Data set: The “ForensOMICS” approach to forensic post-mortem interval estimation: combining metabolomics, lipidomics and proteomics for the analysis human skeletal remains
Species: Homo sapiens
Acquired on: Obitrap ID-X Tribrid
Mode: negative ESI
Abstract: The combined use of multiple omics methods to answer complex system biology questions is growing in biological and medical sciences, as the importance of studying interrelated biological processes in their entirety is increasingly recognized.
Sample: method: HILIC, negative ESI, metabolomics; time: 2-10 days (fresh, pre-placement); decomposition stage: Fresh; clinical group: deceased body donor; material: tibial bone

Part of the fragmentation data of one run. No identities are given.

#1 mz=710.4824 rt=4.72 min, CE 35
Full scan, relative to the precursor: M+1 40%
|Mass|Rel. Int.|
|---:|---:|
|559.9210|79|
|215.0254|71|
|200.1999|71|
|173.4045|1000|
|164.6572|66|
|107.3852|58|
|96.7577|67|
|91.5839|67|
|90.7156|58|

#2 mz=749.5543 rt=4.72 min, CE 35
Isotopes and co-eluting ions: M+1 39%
|Mass|Rel. Int.|
|---:|---:|
|749.5544|1000|
|737.4468|90|
|589.6093|79|
|511.3255|77|
|456.2019|72|
|281.2474|174|
|248.2191|91|
|199.1696|118|
|185.1168|93|
|167.1067|147|
|153.9082|67|
|139.1122|65|
|125.0965|61|
|104.0640|50|
|97.0653|91|

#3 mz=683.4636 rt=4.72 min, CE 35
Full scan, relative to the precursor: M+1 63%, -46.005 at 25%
|Mass|Rel. Int.|
|---:|---:|
|637.4148|522|
|543.5185|83|
|518.0586|82|
|505.3191|1000|
|243.9910|94|
|216.7820|90|
|171.8346|93|
|158.9747|103|
|128.0220|81|

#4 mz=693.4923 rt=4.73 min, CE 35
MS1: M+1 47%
|Mass|Rel. Int.|
|---:|---:|
|685.8585|612|
|647.5328|1000|
|591.6509|603|
|281.2479|772|

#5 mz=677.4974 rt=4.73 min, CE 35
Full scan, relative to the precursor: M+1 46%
|Mass|Rel. Int.|
|---:|---:|
|134.8361|939|
|85.9529|790|
|82.0923|954|
|80.0690|1000|

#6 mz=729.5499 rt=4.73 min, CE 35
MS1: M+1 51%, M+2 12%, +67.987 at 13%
|Mass|Rel. Int.|
|---:|---:|
|659.7484|140|
|173.4049|1000|
|147.3411|173|
|147.3338|180|
|147.3238|225|
|147.3141|519|
|147.3049|220|
|147.2964|203|
|147.2857|131|
|147.2780|133|
|146.3898|116|
|139.7619|133|
|135.8182|128|
|95.5248|115|
|94.5798|119|

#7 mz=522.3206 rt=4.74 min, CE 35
|Mass|Rel. Int.|
|---:|---:|
|463.1438|877|
|333.1320|868|
|308.0324|1000|
|195.2421|885|
|168.9341|821|
|162.1732|808|
|116.1072|841|
|98.9682|854|

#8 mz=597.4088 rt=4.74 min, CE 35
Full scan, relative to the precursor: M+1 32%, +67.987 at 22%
|Mass|Rel. Int.|
|---:|---:|
|375.3000|988|
|274.9536|986|
|266.2331|1000|
|254.1292|906|
|125.1685|914|
|104.8772|907|
|104.0580|957|

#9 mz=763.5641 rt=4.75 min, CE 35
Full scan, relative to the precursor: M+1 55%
|Mass|Rel. Int.|
|---:|---:|
|763.5652|225|
|717.5676|90|
|703.5367|1000|
|703.4650|22|
|627.5179|164|
|527.3570|27|
|525.3406|20|
|485.3459|23|
|345.3996|18|
|325.0053|19|
|324.9805|18|
|295.7646|17|
|261.7566|17|
|253.2155|27|
|243.7285|18|
|178.0489|20|
|168.0420|160|
|155.1069|17|
|124.0544|13|
|122.0397|12|
|111.0809|27|
|110.0140|11|

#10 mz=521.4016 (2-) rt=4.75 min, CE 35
|Mass|Rel. Int.|
|---:|---:|
|953.7838|15|
|714.0719|16|
|619.2949|14|
|584.2255|14|
|521.4011|1000|
|518.3484|15|
|384.8716|20|
|316.9461|22|
|316.8853|26|
|281.7892|14|
|269.9835|13|
|248.9590|39|
|248.8986|47|
|217.6759|14|
|173.4128|41|
|173.4032|149|
|162.7371|11|
|158.9909|13|
|153.1849|14|
|145.7709|10|
|132.9432|11|
|112.9849|56|

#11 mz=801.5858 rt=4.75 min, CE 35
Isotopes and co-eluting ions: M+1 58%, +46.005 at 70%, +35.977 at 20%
|Mass|Rel. Int.|
|---:|---:|
|801.5854|1000|
|755.5637|264|
|663.8093|128|
|537.3415|265|
|525.3798|245|
|509.6042|120|
|425.0825|117|
|293.2106|463|
|281.2466|285|
|261.1048|124|
|255.8387|117|
|241.1027|118|
|187.0968|214|
|176.0359|113|
|163.0281|101|
|151.1127|104|
|137.1447|93|
|125.0964|643|
|111.0589|83|
|104.0138|67|
|89.0070|55|

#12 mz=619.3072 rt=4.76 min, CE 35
|Mass|Rel. Int.|
|---:|---:|
|392.7362|889|
|377.7547|919|
|282.2459|872|
|190.0682|881|
|100.9329|905|
|97.9159|789|
|78.8829|1000|

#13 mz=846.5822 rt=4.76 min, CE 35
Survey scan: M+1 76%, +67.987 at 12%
|Mass|Rel. Int.|
|---:|---:|
|801.5875|558|
|787.5654|1000|
|779.6010|608|
|727.9648|170|
|447.4307|196|
|374.4463|163|
|304.9564|159|
|297.2418|240|
|281.2474|283|
|261.7759|173|
|196.0102|153|
|139.9546|136|
|125.0964|354|
|122.0108|133|

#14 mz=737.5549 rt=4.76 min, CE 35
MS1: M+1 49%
|Mass|Rel. Int.|
|---:|---:|
|737.5529|1000|
|699.7921|124|
|303.8177|111|
|155.1066|246|
|129.1536|86|
|121.1375|72|
|115.1253|72|
|100.9329|91|
|98.9795|70|

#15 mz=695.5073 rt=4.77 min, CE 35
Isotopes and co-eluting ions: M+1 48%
|Mass|Rel. Int.|
|---:|---:|
|667.8403|824|
|611.5139|845|
|563.3026|843|
|552.0325|785|
|549.0252|965|
|510.9040|1000|
|416.6787|847|
|399.0862|886|
|396.3871|888|
|235.2612|809|
|83.0769|692|

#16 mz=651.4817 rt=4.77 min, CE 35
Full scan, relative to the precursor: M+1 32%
|Mass|Rel. Int.|
|---:|---:|
|196.7754|205|
|179.7676|196|
|174.9553|280|
|173.4115|777|
|173.4021|1000|
|153.3360|189|
|152.7324|208|
|147.5671|196|
|147.3448|229|
|147.3264|390|
|147.3171|809|
|147.3069|693|
|147.2975|335|
|147.2896|250|
|147.2451|179|
|145.7253|238|

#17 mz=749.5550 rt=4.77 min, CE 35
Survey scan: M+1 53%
|Mass|Rel. Int.|
|---:|---:|
|749.5540|1000|
|737.5092|72|
|480.5173|69|
|455.4061|67|
|287.8618|64|
|281.2462|129|
|255.2317|99|
|185.1170|63|
|167.1067|79|
|141.0912|49|
|125.0963|40|
|118.9737|42|
|116.1289|54|
|109.1433|39|
|97.0652|67|

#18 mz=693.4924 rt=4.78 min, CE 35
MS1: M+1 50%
|Mass|Rel. Int.|
|---:|---:|
|647.5331|1000|
|444.7258|528|
|412.4619|630|
|372.1850|584|
|287.7544|526|
|199.1741|538|

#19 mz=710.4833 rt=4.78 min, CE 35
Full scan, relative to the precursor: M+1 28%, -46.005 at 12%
|Mass|Rel. Int.|
|---:|---:|
|616.5818|1000|
|238.0430|782|
|207.7892|905|
|193.9777|810|
|93.0476|751|

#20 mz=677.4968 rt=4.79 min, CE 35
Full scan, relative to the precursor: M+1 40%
|Mass|Rel. Int.|
|---:|---:|
|660.3417|825|
|536.4339|811|
|344.8582|861|
|186.0515|1000|
|183.1401|684|
|162.9224|721|
|162.0179|713|
|107.9843|810|
|82.0471|707|

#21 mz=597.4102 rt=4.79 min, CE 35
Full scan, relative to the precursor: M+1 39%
|Mass|Rel. Int.|
|---:|---:|
|463.3775|1000|
|430.6610|506|
|403.7790|537|
|360.3543|475|
|311.2943|686|
|179.1685|473|
|171.1593|593|
|155.1576|479|
|135.9932|428|
|103.9128|469|
|94.1077|447|

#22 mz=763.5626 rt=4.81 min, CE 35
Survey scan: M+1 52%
|Mass|Rel. Int.|
|---:|---:|
|763.5681|302|
|717.5673|86|
|703.5366|1000|
|627.5182|186|
|585.9579|21|
|485.3487|24|
|404.8826|21|
|288.1060|25|
|255.2316|42|
|253.2147|33|
|234.8492|20|
|187.0975|20|
|168.0421|201|
|155.1069|27|
|150.9727|17|
|125.0969|15|
|111.0809|51|
|103.0048|12|
|87.8769|10|

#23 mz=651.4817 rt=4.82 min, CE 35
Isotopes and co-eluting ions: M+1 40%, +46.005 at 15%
|Mass|Rel. Int.|
|---:|---:|
|627.6561|829|
|627.5943|757|
|570.8962|683|
|539.9260|715|
|390.1926|673|
|312.2704|732|
|290.1890|697|
|195.0390|736|
|174.9555|1000|
|96.1140|726|

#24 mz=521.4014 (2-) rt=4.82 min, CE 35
|Mass|Rel. Int.|
|---:|---:|
|960.2646|14|
|841.7460|17|
|831.6444|14|
|577.0194|15|
|521.4011|1000|
|406.8629|12|
|402.4915|12|
|384.8732|18|
|364.4984|12|
|340.7730|12|
|319.1266|12|
|316.9453|18|
|316.8859|16|
|288.8999|15|
|248.9586|40|
|248.8983|35|
|246.5977|11|
|219.9857|11|
|199.1614|13|
|173.4113|53|
|173.4018|75|
|112.9849|58|

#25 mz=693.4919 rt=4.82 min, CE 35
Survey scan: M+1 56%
|Mass|Rel. Int.|
|---:|---:|
|438.2059|872|
|279.6940|824|
|207.0549|1000|
|188.8300|859|
|162.8070|957|

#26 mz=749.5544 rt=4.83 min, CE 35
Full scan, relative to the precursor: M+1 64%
|Mass|Rel. Int.|
|---:|---:|
|749.5547|1000|
|603.8591|109|
|485.3118|126|
|471.3305|106|
|295.2274|100|
|285.3102|93|
|283.1278|83|
|266.1459|86|
|255.2883|97|
|255.2319|114|
|253.2157|107|
|251.7860|105|
|227.1633|75|
|211.1647|96|
|167.1069|94|
|154.1373|71|
|130.9802|68|
|102.8795|60|
|97.0652|94|
|94.9982|58|

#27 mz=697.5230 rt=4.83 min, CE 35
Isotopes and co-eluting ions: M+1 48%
|Mass|Rel. Int.|
|---:|---:|
|480.2950|1000|
|453.8544|637|
|386.9463|529|
|377.3604|510|
|351.0129|586|
|243.1420|475|
|185.0811|574|
|104.9646|479|

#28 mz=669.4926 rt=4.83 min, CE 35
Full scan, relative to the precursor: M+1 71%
|Mass|Rel. Int.|
|---:|---:|
|615.4608|1000|
|520.1805|884|
|412.9270|870|
|401.3325|792|
|374.1307|965|
|317.8257|901|

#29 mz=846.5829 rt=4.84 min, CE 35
|Mass|Rel. Int.|
|---:|---:|
|807.9300|269|
|801.5848|1000|
|787.5662|753|
|779.5956|528|
|679.0536|268|
|633.9142|302|
|604.2903|337|
|525.3776|297|
|435.3670|288|
|414.6944|253|
|389.3569|256|
|363.2946|242|
|297.2406|297|
|293.2103|508|
|281.2477|411|
|255.2313|505|
|248.7217|227|
|187.0970|261|
|125.0964|797|
|107.9902|146|

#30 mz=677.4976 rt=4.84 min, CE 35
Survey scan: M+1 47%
|Mass|Rel. Int.|
|---:|---:|
|560.8386|1000|
|451.7269|974|
|428.1250|787|
|362.0540|904|
|348.7567|868|
|180.1880|903|

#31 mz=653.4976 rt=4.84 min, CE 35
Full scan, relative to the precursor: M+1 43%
|Mass|Rel. Int.|
|---:|---:|
|347.8458|865|
|313.7157|883|
|286.2983|889|
|161.1356|979|
|93.9607|1000|

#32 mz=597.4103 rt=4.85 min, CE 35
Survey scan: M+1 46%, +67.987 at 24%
|Mass|Rel. Int.|
|---:|---:|
|495.0358|1000|
|420.8524|888|
|333.7331|925|
|327.3510|905|
|326.1822|796|
|281.9379|828|
|203.7831|901|

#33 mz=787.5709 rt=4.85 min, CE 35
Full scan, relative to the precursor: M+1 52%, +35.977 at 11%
|Mass|Rel. Int.|
|---:|---:|
|787.5705|1000|
|688.8998|35|
|644.4905|33|
|579.3900|37|
|575.5064|30|
|551.3564|147|
|523.3260|62|
|281.2473|95|
|253.2159|257|
|241.1068|38|
|225.1849|97|
|197.1171|185|
|179.1066|84|
|161.0960|31|
|148.0295|24|

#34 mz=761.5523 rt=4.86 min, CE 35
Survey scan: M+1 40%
|Mass|Rel. Int.|
|---:|---:|
|761.5544|921|
|718.4428|103|
|701.5214|1000|
|487.6997|131|
|302.1898|116|
|301.1717|116|
|255.2316|177|
|252.8134|83|
|225.1842|92|
|204.0550|100|
|197.1174|209|
|179.1067|98|
|171.9588|103|
|168.0422|399|
|162.8849|91|
|146.8790|76|
|109.1409|60|

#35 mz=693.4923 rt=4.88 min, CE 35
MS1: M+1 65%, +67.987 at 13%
|Mass|Rel. Int.|
|---:|---:|
|629.5233|1000|
|411.1425|578|
|410.4609|566|
|313.8910|667|
|219.1710|641|
|188.8899|591|
|162.9111|600|
|85.0633|573|

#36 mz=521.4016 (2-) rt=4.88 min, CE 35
|Mass|Rel. Int.|
|---:|---:|
|748.5676|19|
|666.3887|20|
|597.5656|18|
|521.4010|1000|
|331.5401|18|
|316.9467|36|
|316.8852|50|
|292.0873|19|
|248.9588|50|
|248.8980|45|
|248.5477|16|
|243.7266|19|
|233.0205|16|
|194.1867|16|
|183.6532|15|
|173.4053|298|
|151.1971|15|
|146.9255|18|
|146.3385|15|
|138.3157|14|
|128.6425|15|
|112.9848|69|

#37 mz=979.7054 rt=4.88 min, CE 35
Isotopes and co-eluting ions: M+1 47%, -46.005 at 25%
|Mass|Rel. Int.|
|---:|---:|
|528.1434|918|
|516.3212|969|
|477.2600|829|
|449.3728|917|
|377.8621|901|
|356.9106|803|
|342.0977|1000|
|194.0047|861|
|161.1894|706|
|144.1544|788|
|142.9302|672|
|103.9287|583|

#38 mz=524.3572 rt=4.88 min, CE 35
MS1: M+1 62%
|Mass|Rel. Int.|
|---:|---:|
|349.8900|1000|
|314.9242|836|
|287.2370|800|
|161.0713|869|
|149.8057|757|

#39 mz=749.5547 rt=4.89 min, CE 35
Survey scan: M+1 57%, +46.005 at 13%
|Mass|Rel. Int.|
|---:|---:|
|749.5539|1000|
|408.4528|102|
|304.9850|91|
|255.2308|110|
|157.0855|89|
|141.0910|76|
|140.8684|75|
|109.0644|53|

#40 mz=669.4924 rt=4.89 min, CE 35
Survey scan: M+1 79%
|Mass|Rel. Int.|
|---:|---:|
|549.9091|948|
|471.4206|856|
|339.7900|1000|
|147.1721|922|
|99.9896|989|

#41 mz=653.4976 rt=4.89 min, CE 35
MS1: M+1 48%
|Mass|Rel. Int.|
|---:|---:|
|641.2774|922|
|585.7974|911|
|509.6004|939|
|498.2311|837|
|487.9207|886|
|464.7904|977|
|398.7385|883|
|392.3592|903|
|337.0440|861|
|257.7360|884|
|222.0793|879|
|169.8302|804|
|165.8519|911|
|149.1538|1000|

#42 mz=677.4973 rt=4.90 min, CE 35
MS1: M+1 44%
|Mass|Rel. Int.|
|---:|---:|
|410.2822|809|
|385.3571|1000|
|252.7752|781|
|170.2161|909|
|116.0361|727|

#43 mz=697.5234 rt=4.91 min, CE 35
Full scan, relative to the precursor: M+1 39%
|Mass|Rel. Int.|
|---:|---:|
|511.6868|616|
|480.2942|1000|
|470.9098|651|
|469.3178|717|
|363.2336|730|
|333.0017|609|
|212.9983|579|
|164.7922|550|
|163.7983|573|
|155.0204|602|
|142.9174|677|
|109.0217|553|

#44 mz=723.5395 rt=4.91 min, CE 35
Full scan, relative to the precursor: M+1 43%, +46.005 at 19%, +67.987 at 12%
|Mass|Rel. Int.|
|---:|---:|
|723.5446|1000|
|547.8250|127|
|447.3351|112|
|444.4083|120|
|344.2678|147|
|312.2076|121|
|290.1334|109|
|264.1096|112|
|185.8401|103|
|166.1740|124|
|141.0921|187|

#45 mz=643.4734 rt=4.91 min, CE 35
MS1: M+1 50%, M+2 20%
|Mass|Rel. Int.|
|---:|---:|
|551.3243|507|
|507.3207|708|
|499.0676|469|
|465.2712|1000|
|463.2726|516|
|442.8016|493|
|257.0663|477|
|219.9818|423|
|190.1144|442|
|181.8458|463|
|177.9594|465|
|140.9278|474|
|135.0470|465|
|96.8739|455|

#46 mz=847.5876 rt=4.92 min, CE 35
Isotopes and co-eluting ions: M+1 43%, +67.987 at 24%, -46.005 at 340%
|Mass|Rel. Int.|
|---:|---:|
|847.5900|1000|
|801.5855|627|
|502.3419|322|
|391.9609|286|
|388.3320|278|
|322.3252|304|
|321.8685|296|
|293.2103|355|
|281.2466|678|
|261.1328|417|
|235.0836|278|
|197.9855|228|
|187.0960|283|
|145.8947|219|
|128.1406|214|
|125.0966|330|
|89.0283|125|

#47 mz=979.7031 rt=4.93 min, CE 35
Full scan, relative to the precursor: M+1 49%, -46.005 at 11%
|Mass|Rel. Int.|
|---:|---:|
|858.9253|1000|
|493.0477|910|
|330.7188|926|
|291.2880|924|
|273.1024|896|
|264.3062|979|
|162.9232|800|
|109.0396|557|
|108.0194|586|
|105.0485|551|
|99.9615|527|

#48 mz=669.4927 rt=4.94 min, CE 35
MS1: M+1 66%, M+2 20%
|Mass|Rel. Int.|
|---:|---:|
|643.7870|799|
|611.0306|943|
|586.1794|753|
|496.4001|872|
|180.8581|825|
|158.8295|833|
|114.9985|1000|

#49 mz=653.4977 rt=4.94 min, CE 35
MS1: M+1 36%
|Mass|Rel. Int.|
|---:|---:|
|529.6917|954|
|354.0698|986|
|261.3117|885|
|135.0988|938|
|109.0002|1000|
|94.8998|875|
|91.0381|865|
|82.9819|907|
|78.9738|974|

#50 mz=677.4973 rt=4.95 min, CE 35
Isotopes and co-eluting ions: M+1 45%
|Mass|Rel. Int.|
|---:|---:|
|502.5447|840|
|473.2994|770|
|429.8274|808|
|277.3392|1000|
|166.0590|867|
|133.1395|798|
|90.0898|819|

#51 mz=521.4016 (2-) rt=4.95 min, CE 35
|Mass|Rel. Int.|
|---:|---:|
|521.4012|1000|
|384.8724|86|
|362.6381|39|
|318.1657|39|
|316.9463|44|
|248.9593|92|
|248.8984|78|
|220.8005|36|
|180.9721|35|
|173.4049|267|
|147.3509|35|
|147.3319|40|
|147.3236|62|
|147.3146|155|
|147.3046|65|
|147.2960|42|
|147.2864|44|
|147.2778|33|
|136.5623|33|
|136.1607|31|
|114.6821|33|
|112.9850|121|

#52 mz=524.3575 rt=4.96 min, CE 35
|Mass|Rel. Int.|
|---:|---:|
|510.5403|875|
|482.7579|1000|
|426.0556|897|
|107.8502|825|
|87.9576|835|

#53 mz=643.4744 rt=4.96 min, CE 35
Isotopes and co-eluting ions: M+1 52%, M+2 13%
|Mass|Rel. Int.|
|---:|---:|
|636.6064|712|
|597.3702|1000|
|507.3162|926|
|465.2725|970|
|316.0916|659|

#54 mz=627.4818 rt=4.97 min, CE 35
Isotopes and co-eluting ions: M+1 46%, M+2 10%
|Mass|Rel. Int.|
|---:|---:|
|454.4369|993|
|273.2897|936|
|158.9744|1000|
|95.0013|814|

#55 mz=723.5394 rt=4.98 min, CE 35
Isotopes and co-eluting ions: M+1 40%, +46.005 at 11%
|Mass|Rel. Int.|
|---:|---:|
|723.5458|1000|
|599.7606|227|
|513.3448|220|
|255.2333|244|
|240.7836|200|
|227.2015|215|
|141.0919|204|
|113.0244|210|
|96.0502|190|

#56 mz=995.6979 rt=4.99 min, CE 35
|Mass|Rel. Int.|
|---:|---:|
|855.4464|789|
|559.7822|831|
|508.9250|801|
|488.8419|769|
|464.3548|835|
|413.7227|862|
|384.4416|761|
|331.0982|798|
|325.0800|687|
|297.1930|760|
|280.0852|840|
|253.2159|1000|
|178.8417|713|
|149.9229|688|
|121.9901|490|
|115.0672|502|

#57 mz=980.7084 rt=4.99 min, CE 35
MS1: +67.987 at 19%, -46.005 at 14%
|Mass|Rel. Int.|
|---:|---:|
|602.1764|966|
|589.3394|751|
|571.3250|874|
|477.1673|1000|
|463.0362|758|
|397.7349|812|
|350.6883|923|
|211.9173|712|
|143.1204|649|
|120.9174|581|
|98.8996|454|

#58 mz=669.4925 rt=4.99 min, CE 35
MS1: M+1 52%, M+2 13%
|Mass|Rel. Int.|
|---:|---:|
|665.6514|847|
|565.5902|1000|
|366.1942|827|
|350.7514|807|
|225.9862|834|
|166.0599|905|
|108.9694|928|

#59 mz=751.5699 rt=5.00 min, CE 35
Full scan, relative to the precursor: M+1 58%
|Mass|Rel. Int.|
|---:|---:|
|751.5687|1000|
|573.1980|81|
|541.3735|98|
|513.3428|104|
|499.3604|80|
|471.3282|113|
|464.8433|75|
|367.6890|75|
|342.3629|78|
|297.2413|100|
|255.2317|119|
|252.0894|76|
|227.2005|88|
|226.9192|63|
|201.9788|76|
|191.1639|70|
|187.0966|127|
|169.1223|117|
|168.1068|66|
|147.9706|66|
|134.0562|61|
|125.0965|188|

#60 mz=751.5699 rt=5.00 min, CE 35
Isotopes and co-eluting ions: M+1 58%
|Mass|Rel. Int.|
|---:|---:|
|568.6954|936|
|562.7775|905|
|492.9333|924|
|415.0424|952|
|330.8996|808|
|211.9979|820|
|207.0812|782|
|203.7606|897|
|157.0581|669|
|125.0964|1000|

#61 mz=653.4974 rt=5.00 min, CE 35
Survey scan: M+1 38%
|Mass|Rel. Int.|
|---:|---:|
|462.4218|119|
|440.3279|120|
|246.7297|134|
|173.4055|1000|
|158.3399|120|
|147.3361|178|
|147.3268|226|
|147.3173|481|
|147.3071|432|
|147.2977|242|
|147.2899|124|
|107.4853|116|
|103.5979|121|
|98.7788|116|
|81.2381|109|
|80.2455|122|

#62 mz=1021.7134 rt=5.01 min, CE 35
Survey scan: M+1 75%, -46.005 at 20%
|Mass|Rel. Int.|
|---:|---:|
|957.9214|1000|
|748.9871|946|
|337.0611|830|
|260.9424|948|
|184.1317|900|

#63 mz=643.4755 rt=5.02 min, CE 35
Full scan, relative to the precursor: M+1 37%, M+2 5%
|Mass|Rel. Int.|
|---:|---:|
|597.3691|1000|
|465.2725|877|
|248.9773|339|
|132.0663|347|
|79.0685|348|
|78.9444|326|
